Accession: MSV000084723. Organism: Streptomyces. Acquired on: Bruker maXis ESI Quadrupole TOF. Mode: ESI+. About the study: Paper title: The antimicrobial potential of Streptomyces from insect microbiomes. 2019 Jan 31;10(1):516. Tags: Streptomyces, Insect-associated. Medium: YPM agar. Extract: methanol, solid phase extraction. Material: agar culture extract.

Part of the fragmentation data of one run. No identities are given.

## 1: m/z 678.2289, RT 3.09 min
- large (> 40 %): 652.1890, 664.1891
- medium (10–40 %): 448.1118, 453.1655, 471.1770, 532.1692, 540.1994, 558.2084, 559.2100, 646.1746, 653.1945, 660.2197, 665.1922, 678.2281
- small (≤ 10 %): 224.1020, 384.1451, 447.1031

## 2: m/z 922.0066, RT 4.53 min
- large (> 40 %): 922.0076
- small (≤ 10 %): 789.9818

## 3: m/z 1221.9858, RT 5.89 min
- large (> 40 %): 1221.9869

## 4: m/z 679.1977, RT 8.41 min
- large (> 40 %): 636.2612
- medium (10–40 %): 202.1190, 407.1556, 435.1499, 506.1874, 618.2488, 637.2640, 638.2694
- small (≤ 10 %): 249.0877, 277.0812, 294.1076, 342.1789, 360.1870, 408.1570, 417.1379, 436.1529, 507.1911, 600.2420

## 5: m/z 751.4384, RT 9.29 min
- large (> 40 %): 387.2134
- medium (10–40 %): 369.2029, 388.2177
- small (≤ 10 %): 370.2067

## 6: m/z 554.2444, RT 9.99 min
- large (> 40 %): 554.2444
- medium (10–40 %): 536.2329
- small (≤ 10 %): 500.2148, 501.2224, 502.2575, 518.2209, 537.2378

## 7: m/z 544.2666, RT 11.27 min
- large (> 40 %): 544.2664
- small (≤ 10 %): 200.9529

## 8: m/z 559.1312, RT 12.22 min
- large (> 40 %): 559.1305
- small (≤ 10 %): 207.0329, 208.0339, 209.0303, 223.0645, 224.0654, 225.0618, 266.9995, 267.9997, 268.9969, 269.9971, 281.0507, 282.0519, 283.0494, 355.0707, 356.0698, 357.0669, 358.0684

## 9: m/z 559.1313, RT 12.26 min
- large (> 40 %): 559.1298
- small (≤ 10 %): 207.0320, 208.0333, 209.0319, 216.9411, 223.0644, 224.0641, 225.0620, 267.0002, 267.9989, 268.9962, 281.0504, 282.0507, 283.0483, 355.0700, 356.0695, 357.0656, 358.0701

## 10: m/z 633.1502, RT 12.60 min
- large (> 40 %): 633.1496
- medium (10–40 %): 355.0696
- small (≤ 10 %): 207.0329, 223.0643, 224.0653, 225.0614, 266.9997, 267.9997, 268.9969, 281.0514, 282.0523, 283.0491, 341.0182, 342.0186, 343.0160, 356.0701, 357.0683, 358.0675

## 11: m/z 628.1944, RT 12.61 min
- large (> 40 %): 266.9993, 355.0697
- medium (10–40 %): 207.0334, 223.0645, 281.0511, 341.0176, 356.0703, 357.0676
- small (≤ 10 %): 224.0647, 267.9998, 268.9965, 282.0520, 283.0482, 285.0097, 299.0620, 342.0183, 343.0157, 371.1003

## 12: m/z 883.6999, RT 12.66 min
- large (> 40 %): 883.7007
- medium (10–40 %): 881.7060
- small (≤ 10 %): 200.9517, 226.9522, 520.3836, 881.7935

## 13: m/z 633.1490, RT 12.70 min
- large (> 40 %): 633.1473
- medium (10–40 %): 223.0645, 266.9985, 281.0511, 355.0705, 356.0703
- small (≤ 10 %): 158.9665, 200.9529, 224.0634, 226.9509, 267.9997, 268.9940, 282.0514, 283.0490, 341.0184, 342.0182, 357.0661, 358.0663

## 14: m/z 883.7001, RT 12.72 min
- large (> 40 %): 883.7012
- medium (10–40 %): 881.7033
- small (≤ 10 %): 158.9657, 200.9548

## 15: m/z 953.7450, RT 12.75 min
- large (> 40 %): 953.7432
- medium (10–40 %): 297.2968
- small (≤ 10 %): 158.9702, 200.9532, 226.9514, 381.3888

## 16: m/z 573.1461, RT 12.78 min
- large (> 40 %): 573.1451
- medium (10–40 %): 237.0796, 281.0507, 282.0514
- small (≤ 10 %): 207.0334, 208.0333, 223.0639, 224.0650, 238.0802, 239.0771, 266.9993, 267.9988, 268.9953, 283.0496, 342.0166, 355.0701, 356.0704, 357.0672

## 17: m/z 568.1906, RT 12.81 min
- large (> 40 %): 237.0797, 266.9996, 281.0506, 355.0694
- medium (10–40 %): 207.0334, 223.0640, 238.0806, 239.0757, 267.9986, 282.0512, 283.0482, 285.0091, 299.0626, 341.0169, 356.0695, 357.0674
- small (≤ 10 %): 147.0678, 326.9650

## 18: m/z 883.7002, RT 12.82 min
- large (> 40 %): 883.6999
- medium (10–40 %): 881.7012
- small (≤ 10 %): 158.9644, 200.9520

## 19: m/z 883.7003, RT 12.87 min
- large (> 40 %): 883.6998
- medium (10–40 %): 881.7039
- small (≤ 10 %): 200.9523, 226.9516, 301.2081, 411.1860

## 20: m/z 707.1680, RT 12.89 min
- large (> 40 %): 707.1680
- medium (10–40 %): 355.0697
- small (≤ 10 %): 147.0680, 207.0332, 223.0644, 224.0648, 266.9996, 268.0000, 268.9969, 281.0513, 282.0516, 283.0485, 341.0176, 342.0183, 343.0156, 356.0704, 357.0680, 358.0674

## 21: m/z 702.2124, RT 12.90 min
- large (> 40 %): 281.0511, 341.0175, 355.0693
- medium (10–40 %): 207.0332, 223.0644, 266.9994, 282.0511, 342.0178, 356.0701, 357.0676, 429.0876
- small (≤ 10 %): 147.0674, 267.9998, 268.9968, 299.0619, 343.0149, 359.0278, 371.1004

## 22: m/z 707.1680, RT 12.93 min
- large (> 40 %): 707.1662
- medium (10–40 %): 355.0683
- small (≤ 10 %): 207.0330, 223.0640, 224.0651, 266.9987, 267.9993, 268.9968, 281.0502, 282.0514, 283.0484, 341.0167, 342.0174, 343.0143, 356.0692, 357.0670, 358.0678, 429.0888

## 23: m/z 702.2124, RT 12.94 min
- large (> 40 %): 266.9987, 281.0506, 341.0169, 355.0686
- medium (10–40 %): 207.0329, 223.0639, 267.9984, 282.0515, 342.0171, 343.0145, 356.0689, 357.0675, 429.0866
- small (≤ 10 %): 147.0675, 224.0647, 299.0608, 359.0271, 371.0990

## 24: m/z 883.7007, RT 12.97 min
- large (> 40 %): 883.7008
- medium (10–40 %): 881.7031
- small (≤ 10 %): 200.9529, 226.9526, 336.9260, 519.3868

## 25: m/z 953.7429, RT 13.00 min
- large (> 40 %): 953.7443
- small (≤ 10 %): 179.0038, 200.9511, 226.9531, 237.0802, 263.0936, 297.2961, 311.3112, 529.4298, 530.4254, 949.8185, 951.8227

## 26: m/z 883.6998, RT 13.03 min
- large (> 40 %): 883.6995
- medium (10–40 %): 881.7045
- small (≤ 10 %): 200.9535, 226.9517, 413.2654, 519.3978, 783.6902, 881.6140

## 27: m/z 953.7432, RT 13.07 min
- large (> 40 %): 953.7435
- small (≤ 10 %): 193.0529, 200.9523, 226.9531, 237.0791, 297.2976, 311.3123, 413.2654, 529.4310, 949.8229

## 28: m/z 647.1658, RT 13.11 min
- large (> 40 %): 647.1640
- medium (10–40 %): 237.0794, 355.0695
- small (≤ 10 %): 207.0333, 223.0643, 238.0802, 239.0776, 266.9991, 267.9986, 268.9967, 281.0506, 282.0514, 283.0487, 341.0174, 342.0179, 343.0162, 356.0697, 357.0669

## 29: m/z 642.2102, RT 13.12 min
- large (> 40 %): 237.0798, 266.9991, 355.0694
- medium (10–40 %): 207.0332, 223.0644, 238.0806, 281.0509, 341.0174, 356.0697, 357.0670
- small (≤ 10 %): 147.0675, 221.0851, 267.9997, 282.0514, 283.0483, 285.0092, 342.0177, 343.0150

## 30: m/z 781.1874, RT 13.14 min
- large (> 40 %): 781.1865
- medium (10–40 %): 281.0512, 355.0697
- small (≤ 10 %): 147.0677, 207.0334, 223.0640, 224.0643, 266.9994, 267.9997, 282.0523, 283.0486, 341.0175, 342.0178, 343.0154, 356.0706, 357.0673, 371.1004, 429.0874

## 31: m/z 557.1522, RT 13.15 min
- large (> 40 %): 557.1508
- medium (10–40 %): 207.0322, 216.9425, 266.9995, 281.0502
- small (≤ 10 %): 148.9569, 174.9553, 208.0327, 223.0640, 224.0651, 225.0617, 267.9987, 268.9973, 282.0523, 283.0469, 355.0685, 356.0692, 357.0660

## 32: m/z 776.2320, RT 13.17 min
- large (> 40 %): 281.0509, 341.0177, 355.0696
- medium (10–40 %): 207.0331, 223.0643, 266.9990, 282.0517, 342.0176, 356.0700, 357.0674, 371.1009, 429.0876
- small (≤ 10 %): 147.0678, 267.9996, 283.0486, 299.0619, 343.0153, 415.0352

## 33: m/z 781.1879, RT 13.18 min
- large (> 40 %): 781.1859
- medium (10–40 %): 281.0511, 341.0172, 355.0692, 356.0701
- small (≤ 10 %): 147.0679, 207.0327, 223.0642, 266.9993, 268.0000, 282.0515, 283.0489, 342.0182, 343.0150, 357.0673, 371.1006, 429.0877, 430.0888

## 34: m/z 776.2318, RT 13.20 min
- large (> 40 %): 281.0515, 341.0175, 355.0698
- medium (10–40 %): 207.0331, 223.0641, 266.9992, 282.0515, 342.0180, 356.0697, 357.0682, 371.1015, 429.0880
- small (≤ 10 %): 221.0854, 267.9993, 297.0815, 299.0615, 343.0155, 359.0294

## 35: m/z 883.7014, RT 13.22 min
- large (> 40 %): 881.7050, 883.6993
- small (≤ 10 %): 158.9648, 200.9532, 216.9423, 226.9516, 336.9276, 520.3928, 772.6687

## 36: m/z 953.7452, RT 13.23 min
- large (> 40 %): 953.7440
- small (≤ 10 %): 158.9648, 179.0024, 226.9526, 237.0796, 297.2978, 298.3011, 529.4279, 530.4310, 697.6151

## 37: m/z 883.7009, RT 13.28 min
- large (> 40 %): 881.7043, 883.7002
- small (≤ 10 %): 158.9657, 174.9540, 200.9542, 216.9419, 226.9517, 439.2180, 519.3838, 881.8981

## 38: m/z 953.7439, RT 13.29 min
- large (> 40 %): 953.7437
- small (≤ 10 %): 179.0016, 193.0558, 200.9542, 226.9506, 237.0793, 297.2972, 298.3027, 310.9273, 311.3133, 312.3150, 329.2427, 432.2837, 439.2149, 481.2036, 549.1959, 617.1778, 949.8246

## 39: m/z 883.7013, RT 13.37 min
- large (> 40 %): 883.7010
- medium (10–40 %): 881.7026
- small (≤ 10 %): 158.9670, 200.9528, 226.9505

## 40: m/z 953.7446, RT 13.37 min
- large (> 40 %): 953.7444
- small (≤ 10 %): 158.9662, 193.0546, 200.9527, 226.9527, 237.0789, 239.0742, 277.1456, 297.2966, 298.3005, 315.3085, 329.3203, 378.9155, 413.2198, 431.2817, 601.4845, 699.6146, 949.8282

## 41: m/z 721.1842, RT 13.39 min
- large (> 40 %): 721.1835
- medium (10–40 %): 237.0799, 341.0178, 355.0692, 356.0703
- small (≤ 10 %): 207.0335, 223.0641, 238.0809, 266.9993, 267.9994, 268.9966, 281.0507, 282.0523, 283.0484, 342.0175, 343.0161, 357.0674, 429.0869

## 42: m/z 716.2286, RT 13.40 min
- large (> 40 %): 237.0797, 341.0176, 355.0693
- medium (10–40 %): 207.0334, 223.0643, 266.9990, 281.0512, 342.0176, 343.0156, 356.0705, 357.0666, 429.0874
- small (≤ 10 %): 147.0676, 238.0802, 267.9988, 282.0513, 359.0275, 371.1004

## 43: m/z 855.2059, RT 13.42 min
- large (> 40 %): 855.2049
- medium (10–40 %): 341.0174, 355.0694, 356.0704
- small (≤ 10 %): 207.0331, 223.0642, 266.9991, 267.9997, 281.0512, 282.0515, 283.0494, 342.0174, 343.0153, 357.0674, 358.0685, 371.1007, 429.0883, 431.0861

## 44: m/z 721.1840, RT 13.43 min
- large (> 40 %): 721.1832
- medium (10–40 %): 237.0792, 281.0506, 341.0176, 343.0147, 355.0699, 356.0697
- small (≤ 10 %): 147.0673, 207.0341, 223.0648, 238.0795, 239.0779, 266.9988, 268.0001, 282.0501, 283.0486, 342.0179, 357.0667

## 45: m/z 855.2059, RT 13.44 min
- large (> 40 %): 855.2046
- medium (10–40 %): 281.0509, 341.0170, 355.0695, 356.0701, 357.0678
- small (≤ 10 %): 147.0676, 207.0338, 223.0643, 266.9984, 267.9990, 282.0515, 342.0181, 343.0157, 358.0665, 371.1006, 429.0869, 430.0870

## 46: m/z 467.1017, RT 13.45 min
- large (> 40 %): 467.1012
- medium (10–40 %): 190.9430, 342.0176
- small (≤ 10 %): 200.9507, 325.9845, 341.0193, 343.0145

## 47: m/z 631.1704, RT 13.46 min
- large (> 40 %): 631.1697
- medium (10–40 %): 266.9998, 281.0511, 355.0700, 356.0695
- small (≤ 10 %): 207.0331, 209.0305, 223.0639, 224.0659, 267.9990, 268.9972, 282.0521, 283.0484, 341.0180, 342.0187, 343.0143, 357.0677, 359.0649

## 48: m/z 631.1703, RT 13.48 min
- large (> 40 %): 631.1688
- medium (10–40 %): 223.0643, 266.9992, 267.9983, 281.0508, 355.0698, 356.0695, 357.0685
- small (≤ 10 %): 207.0334, 209.0298, 216.9414, 224.0652, 226.9512, 268.9943, 282.0517, 283.0517, 341.0160, 342.0173

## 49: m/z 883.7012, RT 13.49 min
- large (> 40 %): 883.7001
- medium (10–40 %): 881.7059
- small (≤ 10 %): 200.9515, 226.9547, 543.1137, 771.6690, 783.6860

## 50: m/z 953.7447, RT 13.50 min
- large (> 40 %): 953.7435
- small (≤ 10 %): 158.9660, 193.0543, 200.9518, 226.9517, 237.0792, 297.2985, 311.3131, 312.3169, 371.3169, 381.3893, 445.3318, 529.4274, 531.4261, 572.8626, 698.6167, 951.7249, 951.8796

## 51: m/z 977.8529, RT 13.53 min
- large (> 40 %): 977.8513
- small (≤ 10 %): 158.9654, 200.9520, 226.9510, 937.8589, 938.8638, 939.8596

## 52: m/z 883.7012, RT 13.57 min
- large (> 40 %): 881.7047, 883.7004
- small (≤ 10 %): 158.9663, 200.9532, 226.9527, 336.9280, 519.3858, 529.4308, 771.6705, 783.6882, 881.9677

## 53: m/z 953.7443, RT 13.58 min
- large (> 40 %): 953.7443
- small (≤ 10 %): 193.0539, 200.9541, 226.9505, 237.0798, 238.0799, 239.0775, 267.0361, 297.2961, 298.3010, 311.3127, 529.4280, 530.4319, 531.4349, 546.8637, 547.4410, 698.6215, 949.8226

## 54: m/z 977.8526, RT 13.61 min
- large (> 40 %): 977.8518
- small (≤ 10 %): 179.0016, 200.9532, 226.9522, 937.8600, 938.8575, 939.8643, 940.8619

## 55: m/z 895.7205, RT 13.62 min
- large (> 40 %): 895.7211
- medium (10–40 %): 783.6862, 784.6891
- small (≤ 10 %): 158.9660, 200.9527, 226.9524, 352.9146, 420.8991, 785.6926

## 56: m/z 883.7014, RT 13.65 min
- large (> 40 %): 883.7006
- medium (10–40 %): 881.7036
- small (≤ 10 %): 200.9522, 226.9524, 336.9235, 546.8629, 771.6689, 783.6870

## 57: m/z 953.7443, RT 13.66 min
- large (> 40 %): 953.7437
- medium (10–40 %): 237.0794
- small (≤ 10 %): 163.0625, 179.0015, 193.0525, 200.9516, 207.0697, 226.9519, 238.0807, 239.0780, 240.0819, 297.2964, 311.0986, 311.3132, 315.3071, 446.3351, 529.4263, 949.8297

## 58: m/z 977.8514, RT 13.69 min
- large (> 40 %): 977.8499
- small (≤ 10 %): 158.9659, 200.9537, 226.9518, 937.8629, 938.8649, 939.8669, 940.8620, 973.2302, 974.2279, 975.2328, 976.2361

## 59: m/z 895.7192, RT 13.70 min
- large (> 40 %): 895.7201
- medium (10–40 %): 783.6890, 784.6921
- small (≤ 10 %): 200.9530, 226.9518, 281.0529, 341.0192, 355.0683, 785.6913, 786.6879

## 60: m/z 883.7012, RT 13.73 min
- large (> 40 %): 883.7002
- medium (10–40 %): 881.7053
- small (≤ 10 %): 200.9527, 221.0828, 226.9520, 267.0028, 341.0169, 356.0677, 429.0881, 519.3898, 772.6719, 783.6859
